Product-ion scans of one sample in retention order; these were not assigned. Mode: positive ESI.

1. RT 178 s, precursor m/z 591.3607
89.0601	2189
133.0872	3955
177.1121	4880
341.8661	2249
345.8858	2510
429.8502	2329
467.8151	2048
564.3135	2629
588.2704	2590
591.3688	10000

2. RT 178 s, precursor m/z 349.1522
157.9056	3734
229.1443	6546
230.1444	5955
236.8518	3304
309.8687	3859
326.1476	10000
326.6534	7871
330.2146	3981
340.3726	3673
349.1543	4198

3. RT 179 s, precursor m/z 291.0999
137.0556	4211
177.0082	4116
201.0041	3923
231.8916	5308
240.9346	3794
260.9120	5884
270.9221	4019
272.2099	3826
282.0919	10000
291.1030	9873

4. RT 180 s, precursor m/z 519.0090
229.9189	3447
374.8088	2157
446.2372	2783
471.3231	2258
498.4903	5708
498.9993	1996
506.2109	2399
507.5056	10000
507.6064	2097
508.0095	3286

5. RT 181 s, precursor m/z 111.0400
78.0012	4236
79.0160	3662
87.0067	5161
88.0230	10000
97.0293	8154
106.0377	4810
106.9373	573

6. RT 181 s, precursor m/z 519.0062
247.9499	1621
384.4456	1609
460.8331	1846
468.1713	1533
486.1326	1659
498.4900	4402
499.0009	1547
507.5027	10000
508.0068	1882
516.5079	2133

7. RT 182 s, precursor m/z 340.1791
199.0470	483
222.0812	479
240.0866	823
245.8579	449
267.0934	696
276.9056	468
297.0923	646
315.1122	518
337.6757	549
340.1796	10000

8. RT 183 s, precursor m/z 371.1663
167.0225	3833
179.0714	3577
207.0480	4233
251.1139	4160
309.8846	3687
348.1638	10000
348.6628	6934
351.3631	4490
354.8907	4197
365.1521	3650

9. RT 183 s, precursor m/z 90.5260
79.0167	4111
80.7050	1526
88.0249	10000
88.5245	2416

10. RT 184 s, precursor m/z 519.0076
379.3140	1006
391.1505	1434
393.7968	1113
442.9218	1103
476.1612	1349
498.4977	4219
498.9832	2002
507.4967	10000
508.0054	3748
508.4931	1285

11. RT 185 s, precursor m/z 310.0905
224.8866	3818
235.8946	2893
237.0319	3079
252.9198	3032
265.0836	2893
269.9179	4421
276.9211	2800
281.8980	3818
299.9015	4397
310.0933	10000

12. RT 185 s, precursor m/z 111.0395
79.0142	3150
100.1267	10000
101.0549	6668

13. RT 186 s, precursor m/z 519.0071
334.1221	1855
368.1299	2080
474.2908	1744
489.3145	2656
498.4999	7520
498.9940	2593
507.4989	10000
508.0065	2096
510.0083	3567
516.5213	2527

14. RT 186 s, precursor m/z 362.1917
157.9256	475
181.0456	676
189.0382	566
255.0712	520
270.8777	497
285.1195	484
292.9013	511
359.6816	726
360.1873	945
362.1921	10000

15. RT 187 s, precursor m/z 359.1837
103.0956	622
188.0994	735
227.1062	882
244.9145	678
262.1247	775
277.0959	740
280.9294	1080
293.8591	780
304.1169	594
359.1816	10000

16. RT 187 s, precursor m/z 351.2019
89.0611	10000
177.1150	3279
188.0995	5601
238.0079	3921
283.1736	3320
284.1840	3679
286.8871	3440
298.0402	3479
322.8909	5840
328.2363	4561

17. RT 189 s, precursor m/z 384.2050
89.0598	165
133.0854	248
175.0983	138
360.1927	81
373.2134	160
373.7156	94
381.6980	555
382.2063	469
382.6991	213
384.2036	10000

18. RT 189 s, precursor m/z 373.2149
89.0600	6484
133.0863	10000
151.0997	1186
166.0883	3081
175.0974	1343
177.1111	4309
188.1027	1879
210.1167	1747
239.1451	1145
339.8910	1136

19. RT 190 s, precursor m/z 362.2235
89.0601	4814
90.0623	1090
133.0852	10000
177.1194	2148
199.1264	1069
282.0861	1185
283.1669	2085
305.3733	1503
339.3765	1260
345.1637	1523

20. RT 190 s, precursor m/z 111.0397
74.9725	2712
79.0179	10000
88.0236	8745
97.0296	7017
100.0285	3152
105.0139	3186

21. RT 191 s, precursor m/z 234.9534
163.0392	747
184.9452	925
189.0436	605
198.9320	1619
200.9435	498
208.0561	828
216.9383	578
218.9387	836
219.0497	801
234.9517	10000

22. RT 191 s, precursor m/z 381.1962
233.0701	3618
235.9032	3982
274.0302	2795
318.9097	3831
335.2019	2795
346.9029	2827
359.1832	2979
361.0978	3586
373.7084	4133
381.2006	10000

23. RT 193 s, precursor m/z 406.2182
89.0603	389
133.0857	178
241.9437	135
351.1539	129
370.8848	136
388.8961	147
395.7293	228
403.7076	901
404.2138	401
406.2177	10000

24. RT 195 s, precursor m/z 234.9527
123.0427	1058
137.1272	1086
194.9406	1039
198.9294	1293
200.9444	917
215.9484	1199
216.9385	1152
221.9228	1133
231.9646	1077
234.9501	10000

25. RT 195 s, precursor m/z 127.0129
84.9581	5251
86.0851	5587
89.9618	4749
90.9506	950
92.0172	6143
99.0024	10000
108.9899	5697
116.9203	3574
118.0044	6313
123.0903	1676

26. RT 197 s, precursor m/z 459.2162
189.0426	1335
207.0557	1367
233.0697	2646
251.0837	2749
277.0937	1791
392.1815	1281
425.2343	1249
436.2145	10000
436.7223	2600
437.2189	1509

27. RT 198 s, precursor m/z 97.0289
78.9978	10000
80.6676	2371

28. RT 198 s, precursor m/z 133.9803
84.9867	441
96.9970	1741
97.9590	2598
106.9641	2820
117.0386	2108
124.9756	9312
133.9802	10000

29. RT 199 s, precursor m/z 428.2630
89.0601	8047
89.0809	945
113.0574	1047
131.0683	1354
133.0856	10000
133.1091	963
134.0915	933
177.1116	5615
221.1377	2280
420.8194	1227

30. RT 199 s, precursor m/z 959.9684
690.7482	589
735.7064	825
737.1368	467
738.1792	534
799.6710	521
802.6354	623
847.5961	575
858.5937	568
872.0209	656
959.9646	10000

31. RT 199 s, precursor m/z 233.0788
152.9567	4653
154.0751	4241
191.0226	3503
197.0116	4194
198.9347	10000
203.0908	4241
208.9287	3687
213.9233	3916
216.9371	3457
233.0821	7744

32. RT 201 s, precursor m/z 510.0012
109.0209	1180
445.1507	1180
451.4946	1583
453.9529	1315
458.3464	1449
472.7536	3550
488.2426	1139
498.4854	3230
499.0034	2474
507.4993	10000

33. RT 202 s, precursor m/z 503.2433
233.0684	2754
277.0980	1896
458.2240	1471
459.2285	1394
469.2507	2297
469.7499	1416
472.2635	1664
480.2390	10000
480.7421	6367
481.2450	2111

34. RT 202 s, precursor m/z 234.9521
137.0321	958
164.9239	1247
178.9527	1005
184.9406	1016
198.9264	1466
207.0529	1166
216.9474	1271
225.0651	497
230.9220	1305
234.9543	10000

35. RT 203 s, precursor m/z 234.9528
173.9306	815
180.9205	1422
181.0409	1042
191.9388	688
198.9245	715
211.1914	996
216.9506	933
217.9391	580
229.9692	743
234.9514	10000

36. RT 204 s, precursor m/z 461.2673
133.0869	5615
144.0759	7344
263.1204	5557
394.1831	6665
424.8293	5928
428.8587	10000
446.4645	6294
446.8621	8828
446.8789	8887
447.9355	6792

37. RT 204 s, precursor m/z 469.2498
89.0595	7461
124.0789	1775
133.0845	10000
177.1131	6919
199.1260	2063
221.1416	1705
239.1443	1897
265.1647	2002
327.2062	2610
430.8514	1575

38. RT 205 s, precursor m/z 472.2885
89.0591	4758
133.0863	10000
175.0959	1711
177.1125	6611
178.1163	1729
284.1776	1073
374.8615	1130
456.8135	1196
460.4940	1057
464.1533	1114

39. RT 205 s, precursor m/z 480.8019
89.0693	4321
133.0853	10000
171.0644	3269
177.1104	3738
188.1000	3169
221.1471	2496
283.1820	2861
368.8784	3635
428.8503	2979
446.8613	2949

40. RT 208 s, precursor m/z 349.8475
143.1134	1833
167.0205	1869
235.1667	1833
277.0925	5967
277.1642	1833
281.0905	2111
299.3644	1990
321.1241	2214
330.3861	2231
349.8463	10000

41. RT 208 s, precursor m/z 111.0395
90.5252	8633
97.0300	2947
98.5117	4316
99.5307	10000
105.2421	357
108.5368	4194

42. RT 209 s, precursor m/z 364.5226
189.0484	6217
207.0525	5069
218.0985	3822
233.0678	10000
251.0795	5585
262.1240	3624
277.0987	7166
295.1161	2613
306.1484	3406
321.1216	6396

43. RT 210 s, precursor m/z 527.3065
89.0611	5044
133.0859	10000
177.1108	4119
178.1147	1863
375.4569	1512
408.1635	1603
498.4947	1760
507.4947	3691
509.8330	1523
527.3120	2325

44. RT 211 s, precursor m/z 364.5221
89.0575	3198
133.0872	10000
177.1195	2822
196.0888	3635
211.0647	3135
233.0698	2883
303.1571	2947
310.8881	3730
315.1529	3354
347.1462	2852

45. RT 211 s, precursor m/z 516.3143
89.0570	4971
133.0843	4016
265.1648	2275
269.9245	2333
494.8004	2198
497.8089	2676
498.4965	5317
498.9933	2295
507.4963	10000
508.0016	3213

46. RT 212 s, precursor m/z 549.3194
89.0600	3345
133.0856	10000
134.0878	1212
161.1146	1307
166.0894	1333
177.1108	6587
188.1053	1381
210.1154	1371
232.1332	1852
283.1754	1349

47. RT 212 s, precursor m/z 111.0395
74.9751	3140
75.9420	2522
78.9804	831
88.0233	10000
97.0262	3538
97.9780	1661
98.0264	3447
100.0291	3508
108.9589	3047

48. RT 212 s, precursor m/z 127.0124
84.9583	10000
92.9546	1428
102.9692	9624
108.1408	1578
117.0128	3760
118.0014	6089
127.0089	7744

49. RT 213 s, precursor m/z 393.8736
89.0618	659
161.0641	573
174.0657	553
233.0684	1230
234.0730	734
251.0805	897
277.0979	1066
321.1235	978
350.1794	803
393.8724	10000

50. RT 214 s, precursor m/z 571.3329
89.0590	3018
90.0627	1843
133.0864	10000
166.0948	2466
177.1112	3296
232.1322	3145
254.1420	3733
283.1797	1947
437.2390	1602
571.3318	3940

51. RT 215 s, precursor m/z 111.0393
88.0227	10000
90.9890	210
96.0097	5000
97.0292	5269
99.0105	1317
100.0296	3816
102.0324	2137
105.0131	420

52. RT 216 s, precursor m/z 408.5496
89.0596	7651
133.0872	8915
207.0523	9205
218.1028	6483
221.1333	5424
241.9449	10000
277.1024	6127
321.1212	6536
352.8719	6394
388.8921	7681

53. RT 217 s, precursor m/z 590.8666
89.0582	10000
177.1080	9009
188.1001	4285
232.1347	4468
254.1426	6006
283.1724	8862
360.8867	3918
419.3686	3918
510.2394	4688
553.4202	4468

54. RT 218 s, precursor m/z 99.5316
79.0202	2297
80.9920	1129
88.0217	10000
90.0149	213
97.0288	5474

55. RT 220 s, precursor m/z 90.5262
79.0162	4431
79.5172	4092
88.0207	10000
88.3268	886

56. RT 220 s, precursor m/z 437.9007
89.0596	4836
131.0726	1875
133.0858	9639
166.0931	2534
177.1127	10000
177.1361	1709
232.1297	1926
283.1791	2173
327.2050	2078
437.8953	3540

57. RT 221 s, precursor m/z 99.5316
78.9972	1514
79.0178	3525
88.0228	8755
97.0289	10000

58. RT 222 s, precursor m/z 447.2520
89.0613	7080
124.0802	1332
133.0868	10000
175.0941	2041
177.1131	6519
217.8890	1292
221.1456	1528
283.1725	2534
371.2239	1528
410.8365	1292

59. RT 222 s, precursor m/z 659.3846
89.0636	3774
177.1144	10000
178.1133	4172
193.0413	3608
254.1610	3311
343.0961	3608
463.1549	3577
547.8080	3542
575.0786	4238
657.3889	3511

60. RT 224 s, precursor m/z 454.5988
89.0590	10000
133.0863	4783
177.1123	5552
221.1391	2344
283.1733	2842
366.2102	2456
380.8340	2391
399.3080	2167
434.8361	2761
452.8653	2537

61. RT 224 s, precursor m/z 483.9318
89.0598	1035
133.0857	2744
166.0867	653
177.1154	1238
210.1197	652
251.0816	659
277.1045	472
481.9242	10000
482.2588	4580
483.9300	5439

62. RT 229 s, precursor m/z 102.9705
79.0183	1545
84.9608	10000
85.1130	500
88.0232	5923
94.0420	591
102.9710	3833

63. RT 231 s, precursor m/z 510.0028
107.0890	1276
233.0682	1287
451.4902	2141
465.1504	1355
480.4756	2620
498.4886	4612
500.1777	1333
501.5199	1355
507.5002	10000
508.0009	3906

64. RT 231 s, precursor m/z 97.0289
79.0067	10000

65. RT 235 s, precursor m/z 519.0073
338.8858	2069
418.0951	2496
451.8768	2117
465.3700	2180
472.1884	2148
483.0529	2449
493.1436	1896
498.4834	6587
507.4982	10000
508.9668	1754

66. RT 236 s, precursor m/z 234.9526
87.0395	1523
148.0534	1436
175.9334	1804
180.9271	1191
198.9315	2786
198.9834	1943
199.9384	1226
207.0548	1943
234.9500	10000

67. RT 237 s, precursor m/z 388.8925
174.0719	1918
292.8993	2573
314.8503	3025
329.8957	2201
332.8726	2458
352.8756	3372
368.8783	2201
370.8855	4143
387.2328	2303
388.8922	10000

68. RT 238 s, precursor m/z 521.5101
233.0700	3674
322.8848	3132
325.3074	2527
432.8488	3027
433.9406	2588
498.1601	2693
498.4911	7559
507.4980	10000
509.5187	2734
519.9965	2568

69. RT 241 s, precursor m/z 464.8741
251.1230	2544
314.8562	3440
332.8628	3118
350.8766	2866
374.8164	3010
392.8235	4856
410.8364	3333
428.8469	9175
446.8561	10000
464.8727	9536

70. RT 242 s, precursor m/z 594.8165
89.0623	10000
133.0875	9668
301.9055	8591
316.3545	8528
320.8863	8728
422.0916	9061
459.9817	9061
511.1150	8459
552.4329	8792
584.3087	9398

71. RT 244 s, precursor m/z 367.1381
203.9559	950
207.1380	1092
269.0395	1081
305.8410	1157
337.8770	1048
338.2469	1288
351.1880	1462
351.8953	1387
365.1364	961
367.1396	10000

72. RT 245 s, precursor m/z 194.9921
140.9590	638
158.9675	1197
164.9622	771
174.9781	736
175.9988	709
176.9822	6577
184.9580	895
188.9768	514
194.9934	10000

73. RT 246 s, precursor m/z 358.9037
217.8933	2961
235.8910	3289
244.9051	3323
245.8744	4802
253.9086	3125
262.9165	10000
272.8628	3191
313.2000	2993
337.3841	2927
338.9090	5986

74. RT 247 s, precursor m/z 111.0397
79.0186	954
87.0030	9507
88.1088	954
91.9395	1600
96.0099	4062
97.0275	10000
99.0122	7046
109.0364	2000

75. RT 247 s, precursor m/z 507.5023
320.9162	2516
331.3958	2555
339.8911	2395
415.4932	2017
433.9568	2196
445.7773	2395
463.2550	2196
489.8451	2395
498.4962	10000
498.9985	5529

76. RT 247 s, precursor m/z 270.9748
140.9568	2927
149.0630	2834
182.9375	3962
198.8952	2561
212.9240	3262
215.8868	2773
222.9295	2866
234.9513	10000
236.9485	3262
252.9602	9390

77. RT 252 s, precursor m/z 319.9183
105.0685	2507
205.1137	2559
223.9454	4465
224.9289	3708
232.9323	10000
251.9100	2532
276.9283	2532
291.9000	2793
308.9162	2585
310.9441	2925

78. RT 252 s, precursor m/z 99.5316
75.0092	4353
79.0176	10000
79.0572	4595
88.0249	7581
96.0086	4917
97.0066	3386
97.0284	3871

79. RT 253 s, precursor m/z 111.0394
79.0178	10000
87.0078	4827
88.0247	4827
92.0531	3564
96.0073	2391
97.0268	3479
102.0346	5522
109.0378	6650

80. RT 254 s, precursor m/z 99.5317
79.0190	5566
88.0232	10000
91.0256	2632
97.0289	4629

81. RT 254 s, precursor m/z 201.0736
111.1191	1721
121.0988	2113
143.0278	2222
158.9698	1852
172.9633	2722
182.9810	1677
183.1563	1765
184.9727	1677
201.0722	10000

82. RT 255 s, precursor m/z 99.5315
79.0167	1681
79.0489	231
87.0050	3130
88.0227	8677
97.0289	10000

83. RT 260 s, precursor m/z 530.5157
218.1268	3379
272.9357	4414
319.9480	3105
358.9017	3215
385.4404	2942
394.7015	3816
438.8123	3188
498.4963	8120
507.5009	10000
519.0131	6074

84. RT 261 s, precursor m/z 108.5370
79.0175	10000
88.0233	7061
89.9635	9531

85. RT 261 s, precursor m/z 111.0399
79.0171	2651
88.0262	7490
89.5183	3613
90.5255	9766
91.2977	525
97.0274	2478
99.5330	10000
99.7890	3352
108.5402	5391

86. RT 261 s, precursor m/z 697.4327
89.0645	1166
390.4714	662
401.8233	675
506.7709	696
531.8321	784
538.8546	846
539.4579	641
582.3990	703
663.4155	982
697.4315	10000

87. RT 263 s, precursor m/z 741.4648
280.9049	953
428.8487	944
545.7808	887
573.2230	1277
586.9738	1172
596.8162	887
610.0974	1011
625.8318	953
626.2325	1106
741.4626	10000

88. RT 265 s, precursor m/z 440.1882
186.9912	2367
214.9832	1632
232.9948	2656
251.0098	1908
311.0270	3208
367.0225	1576
409.0264	1647
431.1927	1725
431.6895	2898
440.1860	10000

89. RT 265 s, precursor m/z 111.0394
79.5228	2542
87.5023	2469
90.5264	7144
97.0296	6304
97.5268	3501
99.0127	2422
99.5311	10000
99.9261	839
108.5439	2756
108.7766	1318

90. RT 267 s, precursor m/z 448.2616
216.0888	7974
236.9053	7176
272.9224	10000
336.8892	7974
349.8767	6683
361.1793	6562
368.8802	9628
430.8345	9197
433.8669	7481
440.1954	6499

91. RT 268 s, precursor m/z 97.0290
78.9959	10000

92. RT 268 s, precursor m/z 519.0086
296.9535	2172
321.9277	2375
385.2798	2078
395.4827	2438
404.4954	2250
453.9447	1969
498.4944	7295
498.9869	2250
507.5009	10000
507.9981	2532

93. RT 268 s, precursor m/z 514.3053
103.0765	2233
147.1039	1277
177.1095	1287
209.1446	1126
249.8965	1107
386.7982	1334
413.7866	1259
509.9854	1211
511.9547	1107
514.3029	10000

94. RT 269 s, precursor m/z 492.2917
102.0900	1335
103.0737	2220
117.0906	1393
246.1511	1771
344.3293	1669
424.8228	2250
429.2543	1523
433.2574	1481
490.2816	1335
492.2923	10000

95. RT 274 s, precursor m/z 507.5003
97.0658	1821
249.0013	2428
301.8872	1693
409.8643	1885
430.8381	1757
451.4847	2605
456.8325	1949
498.4853	5942
498.9883	1646
507.5063	10000

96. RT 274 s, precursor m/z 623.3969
87.0457	299
131.1046	312
175.0948	309
196.0259	435
428.8505	598
429.8697	511
455.3561	395
456.0137	299
554.7573	405
623.3983	10000

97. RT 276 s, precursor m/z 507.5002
133.0828	1362
177.1124	1837
389.3900	1375
443.8237	1725
451.4899	1550
452.4843	1338
488.1239	1587
489.4923	1863
498.5159	2888
507.5009	10000

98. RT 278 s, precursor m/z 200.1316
84.9607	2886
131.0675	4346
176.9893	3616
180.9470	2808
182.9828	1384
188.9703	2922
190.9659	3501
194.9039	3962
194.9847	3193
200.1312	10000

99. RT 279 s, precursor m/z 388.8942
151.0724	2050
191.1291	2744
296.8425	2317
312.1832	1907
348.6777	2122
350.8583	3494
352.8737	2852
368.8769	4045
370.8799	3833
388.8961	10000

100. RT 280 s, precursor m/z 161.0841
84.9603	6196
102.9713	4480
120.0496	2507
123.0450	2900
125.9892	10000
131.1290	2705
140.9986	2479
143.9984	8506
145.0019	2900
152.0808	6055

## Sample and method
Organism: Homo sapiens
MS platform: maXis
Preparation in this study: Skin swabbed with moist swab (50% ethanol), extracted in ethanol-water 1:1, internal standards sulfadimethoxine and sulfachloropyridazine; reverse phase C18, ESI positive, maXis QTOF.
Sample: clinical group: healthy; material: facial skin swab; extract: ethanol-water 1:1; method: C18 reverse phase, ESI positive, maXis
Data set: Shiseido skin samples
Keywords: skin, beauty products
